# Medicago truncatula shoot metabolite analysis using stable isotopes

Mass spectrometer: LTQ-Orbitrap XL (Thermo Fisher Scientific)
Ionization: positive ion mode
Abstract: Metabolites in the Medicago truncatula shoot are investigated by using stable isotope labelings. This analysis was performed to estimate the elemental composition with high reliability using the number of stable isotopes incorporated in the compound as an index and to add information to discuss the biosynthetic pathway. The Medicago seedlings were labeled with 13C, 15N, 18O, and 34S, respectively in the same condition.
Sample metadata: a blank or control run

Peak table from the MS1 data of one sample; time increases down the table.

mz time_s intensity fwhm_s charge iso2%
188.620 3102 2.5e4 222 - -
852.294 3105 3.7e4 39 - -
851.196 3105 3.3e4 45 1 -
463.131 3105 3.2e4 45 - -
577.128 3105 3.1e4 54 - -
389.112 3105 2.5e4 32 - -
413.215 3105 1.7e4 19 - -
857.243 3107 3.9e4 58 - -
446.120 3107 3.8e4 61 - -
423.275 3107 3.4e4 22 - -
480.281 3107 2.2e4 79 - -
429.089 3107 2.1e4 19 - -
877.264 3107 1.9e4 47 - -
813.620 3107 1.8e4 15 - -
671.547 3109 3.0e4 144 - -
470.260 3109 2.3e4 71 - -
760.514 3109 1.9e4 11 - -
200.389 3111 3.2e4 66 - -
639.557 3111 3.1e4 167 - -
422.239 3111 2.5e4 110 - -
343.267 3111 2.4e4 44 - -
577.242 3111 2.0e4 15 - -
364.197 3111 1.9e4 33 - -
850.315 3113 3.9e4 32 - -
850.176 3113 3.8e4 47 - -
482.260 3113 3.6e4 150 - -
447.118 3113 2.9e4 50 - -
906.315 3113 2.8e4 39 - -
188.637 3113 2.6e4 220 - -
820.209 3113 2.5e4 19 - -
852.313 3113 2.5e4 17 - -
583.458 3113 2.5e4 35 - -
188.624 3113 2.4e4 633 - -
568.333 3113 2.3e4 24 - -
464.250 3113 2.2e4 33 - -
188.602 3113 2.1e4 127 - -
577.284 3113 2.0e4 26 - -
650.404 3113 2.0e4 33 - -
713.495 3113 1.9e4 20 - -
408.223 3115 3.9e4 279 - -
685.527 3115 3.3e4 121 - -
355.282 3115 2.9e4 62 - -
448.255 3115 2.5e4 245 - -
1062.823 3115 2.3e4 125 - -
350.327 3115 2.2e4 11 - -
686.541 3115 1.9e4 24 - -
719.487 3115 1.7e4 15 - -
527.432 3118 3.9e4 86 - -
374.304 3118 3.1e4 13 - -
352.321 3118 3.0e4 13 - -
744.554 3118 2.1e4 11 - -
496.276 3118 1.7e4 35 - -
1103.849 3120 2.3e4 39 - -
497.273 3120 2.0e4 13 - -
652.245 3120 1.6e4 18 - -
913.634 3122 2.4e4 44 - -
484.276 3122 2.3e4 20 - -
524.307 3122 2.1e4 129 - -
452.250 3124 3.2e4 212 - -
469.314 3124 2.9e4 38 - -
466.265 3127 4.1e4 242 - -
667.477 3127 3.7e4 148 - -
726.477 3127 3.6e4 121 - -
953.859 3127 2.7e4 35 - -
579.263 3127 2.7e4 51 - -
703.477 3127 2.6e4 77 - -
577.213 3127 2.6e4 14 - -
613.349 3127 2.5e4 33 - -
637.305 3127 2.3e4 58 - -
561.450 3127 2.3e4 22 - -
705.573 3127 2.3e4 126 - -
538.539 3127 2.3e4 27 - -
528.302 3127 2.0e4 20 - -
717.446 3127 1.9e4 29 - -
801.553 3127 1.9e4 64 - -
367.210 3127 1.9e4 38 - -
599.268 3127 1.7e4 20 - -
442.213 3127 1.6e4 16 - -
725.437 3129 2.1e4 42 - -
387.163 3129 1.7e4 9 - -
550.323 3129 1.6e4 20 - -
352.197 3131 3.4e4 176 - -
462.389 3131 3.0e4 58 - -
1250.148 3131 2.7e4 22 1 -
645.595 3131 2.6e4 33 - -
1104.968 3131 2.3e4 20 - -
323.147 3133 1.9e4 16 - -
661.342 3133 1.9e4 25 - -
576.485 3136 3.6e4 60 - -
280.264 3136 2.8e4 11 - -
411.163 3136 2.7e4 51 - -
618.495 3136 2.5e4 79 - -
516.250 3136 2.2e4 35 - -
365.194 3136 1.9e4 22 - -
623.377 3136 1.7e4 15 - -
642.516 3138 2.1e4 39 - -
687.543 3138 1.7e4 9 - -
410.239 3140 3.7e4 169 - -
611.451 3140 2.6e4 25 - -
541.447 3140 2.6e4 64 - -
595.346 3140 2.5e4 11 - -
679.550 3140 2.4e4 36 - -
1040.809 3140 2.4e4 46 - -
675.321 3140 2.1e4 68 - -
563.429 3140 2.1e4 17 - -
522.292 3140 2.1e4 84 - -
700.537 3140 2.1e4 33 - -
641.573 3140 2.1e4 65 - -
724.595 3140 2.1e4 24 - -
651.445 3140 2.0e4 13 - -
394.244 3140 2.0e4 77 - -
771.443 3140 1.8e4 26 - -
683.510 3142 3.6e4 99 - -
1002.268 3142 3.2e4 56 - -
626.581 3142 2.8e4 37 - -
1103.966 3142 2.7e4 35 - -
413.267 3142 2.7e4 47 - -
471.369 3142 2.7e4 152 - -
631.491 3142 2.6e4 66 - -
582.444 3142 2.5e4 40 - -
725.499 3142 2.2e4 71 - -
553.409 3142 2.2e4 49 - -
123.081 3142 2.2e4 80 - -
413.215 3142 2.0e4 48 - -
1053.754 3142 1.9e4 13 - -
537.268 3142 1.9e4 55 - -
547.398 3142 1.7e4 18 - -
447.184 3142 1.7e4 19 - -
706.585 3144 3.4e4 96 - -
749.473 3144 3.4e4 75 - -
663.482 3144 2.9e4 42 - -
668.611 3144 2.3e4 39 - -
430.265 3144 1.9e4 13 - -
763.535 3144 1.8e4 23 - -
1219.474 3146 3.9e4 11 - -
655.552 3146 3.8e4 64 - -
433.205 3146 3.3e4 201 - -
568.428 3146 3.2e4 146 - -
649.521 3146 3.0e4 64 - -
668.519 3146 3.0e4 66 - -
471.237 3146 2.8e4 30 - -
575.268 3146 2.7e4 101 - -
460.224 3146 2.6e4 77 - -
677.337 3146 2.6e4 33 - -
535.398 3146 2.6e4 79 - -
621.310 3146 2.5e4 75 - -
657.310 3146 2.4e4 36 - -
719.507 3146 2.3e4 94 - -
635.450 3146 2.3e4 55 - -
653.461 3146 2.2e4 64 - -
677.497 3146 2.1e4 42 - -
526.287 3146 2.1e4 17 - -
523.289 3146 2.1e4 11 - -
603.497 3146 1.8e4 35 - -
398.187 3146 1.7e4 37 - -
954.862 3146 1.7e4 35 - -
501.232 3149 4.0e4 199 - -
445.205 3149 4.0e4 49 - -
711.518 3149 3.9e4 53 - -
757.509 3149 3.5e4 77 - -
742.518 3149 3.4e4 40 - -
681.493 3149 3.3e4 131 - -
517.226 3149 3.1e4 64 - -
632.511 3149 3.1e4 142 - -
649.466 3149 3.1e4 49 - -
425.179 3149 3.1e4 218 - -
499.216 3149 3.0e4 134 - -
731.463 3149 2.9e4 163 - -
651.520 3149 2.9e4 151 - -
591.424 3149 2.9e4 58 - -
734.543 3149 2.8e4 77 - -
737.518 3149 2.7e4 62 - -
541.299 3149 2.6e4 17 - -
627.364 3149 2.6e4 77 - -
583.273 3149 2.6e4 296 - -
1045.764 3149 2.5e4 24 - -
420.260 3149 2.4e4 267 - -
679.477 3149 2.4e4 51 - -
1003.267 3149 2.4e4 34 - -
605.315 3149 2.3e4 42 - -
473.200 3149 2.3e4 73 - -
1005.225 3149 2.3e4 20 - -
472.224 3149 2.3e4 168 - -
649.504 3149 2.3e4 98 - -
589.482 3149 2.1e4 35 - -
587.550 3149 2.1e4 25 - -
534.261 3149 2.1e4 20 - -
456.229 3149 2.1e4 46 - -
645.471 3149 2.0e4 20 - -
617.279 3149 2.0e4 31 - -
599.269 3149 2.0e4 29 - -
661.466 3149 1.9e4 25 - -
635.290 3149 1.9e4 27 - -
495.221 3149 1.9e4 77 - -
577.444 3149 1.8e4 20 - -
804.553 3149 1.8e4 25 - -
429.174 3151 3.1e4 49 - -
551.268 3151 2.9e4 212 - -
571.310 3151 2.3e4 25 - -
577.408 3151 2.2e4 25 - -
652.486 3151 2.0e4 62 - -
529.226 3151 1.9e4 34 - -
503.211 3151 1.9e4 42 - -
383.259 3151 1.8e4 41 - -
503.247 3151 1.7e4 19 - -
511.216 3151 1.7e4 59 - -
607.295 3153 3.9e4 289 - -
444.405 3153 2.9e4 51 - -
595.456 3153 2.8e4 42 - -
605.279 3153 2.6e4 228 - -
477.356 3153 2.5e4 42 - -
638.609 3153 2.0e4 53 - -
546.261 3153 1.8e4 19 - -
500.271 3153 1.5e4 14 - -
723.380 3155 3.3e4 83 - -
695.508 3155 2.6e4 142 - -
677.461 3155 2.6e4 22 - -
665.461 3155 2.4e4 64 - -
687.543 3155 2.1e4 31 - -
661.342 3155 2.0e4 33 - -
625.466 3155 1.9e4 21 - -
396.223 3155 1.9e4 53 - -
669.493 3155 1.9e4 18 - -
1191.479 3157 3.6e4 8 - -
579.424 3157 2.9e4 25 - -
646.527 3157 2.5e4 14 - -
427.213 3157 2.5e4 62 - -
755.659 3157 2.4e4 41 - -
509.237 3157 2.3e4 42 - -
675.518 3157 2.2e4 33 - -
619.491 3157 2.0e4 21 - -
553.299 3157 1.9e4 27 - -
755.494 3157 1.9e4 53 - -
623.290 3157 1.8e4 12 - -
188.643 3157 1.4e4 31 - -
493.226 3159 3.5e4 60 - -
639.482 3159 2.7e4 45 - -
381.153 3159 1.7e4 16 - -
428.382 3159 1.7e4 12 - -
549.253 3161 4.0e4 235 - -
491.247 3161 2.8e4 83 - -
647.486 3161 2.3e4 53 - -
623.378 3161 1.7e4 8 - -
376.234 3163 2.2e4 84 - -
447.345 3163 1.6e4 17 - -
721.364 3163 1.5e4 10 - -
487.252 3163 1.5e4 12 - -
1099.453 3165 3.1e4 19 - -
665.337 3165 2.0e4 130 - -
719.347 3165 1.8e4 25 - -
519.403 3165 1.6e4 15 - -
688.493 3165 1.5e4 10 - -
583.458 3165 1.3e4 17 - -
223.064 3167 3.5e4 8 - -
559.132 3167 3.4e4 8 - -
609.362 3167 3.4e4 16 - -
598.490 3167 1.9e4 55 - -
389.269 3169 1.9e4 15 - -
348.202 3169 1.7e4 152 - -
526.432 3171 1.8e4 11 - -
724.461 3171 1.2e4 9 - -
760.202 3173 2.1e4 49 - -
475.388 3173 1.7e4 9 - -
642.516 3173 1.7e4 30 - -
1020.706 3175 2.2e4 15 - -
710.509 3175 2.2e4 25 - -
464.286 3175 1.4e4 51 - -
649.341 3175 1.3e4 15 - -
565.351 3175 1.2e4 19 - -
367.210 3175 1.2e4 46 - -
1221.347 3175 1.2e4 22 - -
718.424 3175 1.0e4 15 - -
482.406 3177 1.4e4 11 - -
684.542 3177 1.2e4 15 - -
383.217 3180 3.1e4 13 - -
172.116 3180 2.3e4 13 - -
403.319 3180 2.1e4 15 - -
432.260 3184 1.6e4 77 - -
554.464 3184 1.5e4 33 - -
761.591 3184 1.4e4 65 - -
443.335 3184 1.3e4 15 - -
698.630 3184 1.3e4 15 - -
631.274 3184 1.3e4 67 - -
716.568 3184 1.3e4 35 - -
646.287 3184 1.1e4 26 - -
451.195 3184 1.1e4 17 - -
1043.463 3186 2.2e4 13 - -
527.283 3188 1.0e4 20 - -
727.514 3190 1.7e4 31 - -
687.544 3190 1.5e4 11 - -
700.236 3190 1.2e4 24 - -
582.378 3190 1.2e4 49 - -
617.279 3190 1.1e4 22 - -
404.265 3190 1.1e4 29 - -
693.493 3193 1.0e4 22 - -
334.187 3193 1.0e4 22 - -
724.461 3195 1.3e4 20 - -
568.334 3195 1.2e4 18 - -
485.273 3195 1.2e4 18 - -
267.269 3195 1.1e4 13 - -
318.192 3195 1.0e4 29 - -
481.278 3195 1.0e4 13 - -
679.450 3197 3.5e4 26 1 -
1063.432 3197 3.4e4 11 - -
599.269 3197 1.4e4 51 - -
624.454 3197 1.4e4 27 - -
484.276 3197 1.3e4 18 - -
434.276 3197 1.3e4 37 - -
555.242 3197 1.2e4 69 - -
744.584 3199 1.8e4 31 - -
295.152 3199 1.5e4 88 - -
450.322 3199 1.1e4 15 - -
619.491 3199 1.0e4 31 - -
735.538 3199 9.4e3 24 - -
1069.406 3202 1.6e4 11 - -
718.424 3202 1.3e4 29 - -
647.487 3202 1.1e4 22 - -
721.469 3202 1.1e4 20 - -
671.362 3202 1.1e4 36 - -
487.413 3206 1.7e4 38 - -
757.464 3206 1.2e4 41 - -
778.230 3206 1.2e4 29 - -
1002.268 3208 3.1e4 49 - -
479.263 3208 1.1e4 16 - -
652.246 3210 1.2e4 43 - -
618.495 3210 1.0e4 31 - -
1079.484 3213 3.2e4 11 1 -
603.497 3213 1.3e4 29 - -
605.440 3213 1.0e4 16 - -
531.439 3213 9.3e3 18 - -
1003.267 3215 2.0e4 51 1 -
1005.225 3215 1.6e4 38 1 -
417.042 3215 1.6e4 57 - -
381.153 3215 1.5e4 42 - -
485.405 3215 1.1e4 16 - -
719.348 3215 1.1e4 29 - -
637.393 3217 1.5e4 11 - -
801.556 3217 1.2e4 20 - -
468.281 3217 1.1e4 29 - -
580.334 3217 1.1e4 20 - -
546.261 3217 1.0e4 20 - -
749.520 3219 1.3e4 58 - -
404.229 3219 1.1e4 16 - -
465.247 3222 1.3e4 51 - -
621.310 3222 1.3e4 65 - -
404.198 3222 1.1e4 32 - -
390.249 3222 9.4e3 18 - -
702.215 3224 2.3e4 25 - -
461.361 3224 2.3e4 88 - -
855.247 3224 1.4e4 38 - -
398.187 3224 1.3e4 16 - -
339.346 3224 1.3e4 49 - -
464.250 3224 1.2e4 36 - -
791.565 3224 1.1e4 16 - -
125.107 3224 1.0e4 18 - -
575.269 3224 1.0e4 32 - -
563.429 3224 1.0e4 43 - -
529.460 3228 2.2e4 40 - -
579.424 3228 1.3e4 64 - -
659.523 3228 1.2e4 38 - -
716.535 3228 1.2e4 18 - -
856.208 3231 2.1e4 51 - -
369.298 3231 1.9e4 95 - -
627.336 3231 1.3e4 49 - -
365.158 3233 1.4e4 27 - -
526.287 3233 1.1e4 29 - -
523.252 3233 1.1e4 41 - -
864.268 3235 1.9e4 76 - -
617.279 3235 1.1e4 20 - -
364.197 3235 9.9e3 47 - -
857.205 3238 1.5e4 40 - -
1078.747 3238 1.3e4 20 - -
313.162 3238 1.3e4 16 - -
393.189 3238 1.0e4 13 - -
675.518 3240 1.5e4 40 - -
671.326 3240 1.4e4 29 - -
536.307 3240 1.1e4 29 - -
649.342 3240 1.1e4 25 - -
727.526 3242 1.9e4 20 - -
295.116 3242 1.5e4 25 - -
695.509 3242 1.5e4 27 - -
755.494 3242 1.5e4 55 - -
759.378 3242 1.5e4 22 - -
647.450 3242 1.4e4 63 - -
671.541 3242 1.3e4 40 - -
687.544 3242 1.3e4 27 - -
407.205 3242 1.2e4 28 - -
478.265 3242 1.1e4 18 - -
335.220 3242 1.1e4 15 - -
633.471 3244 2.0e4 236 - -
656.532 3244 1.6e4 55 - -
738.506 3244 1.3e4 21 - -
474.240 3244 1.1e4 13 - -
374.303 3246 2.4e4 17 - -
1091.427 3246 2.4e4 9 - -
267.269 3246 1.6e4 15 - -
462.271 3246 1.5e4 99 - -
619.455 3246 1.5e4 126 - -
613.284 3246 1.5e4 47 - -
700.558 3246 1.4e4 74 - -
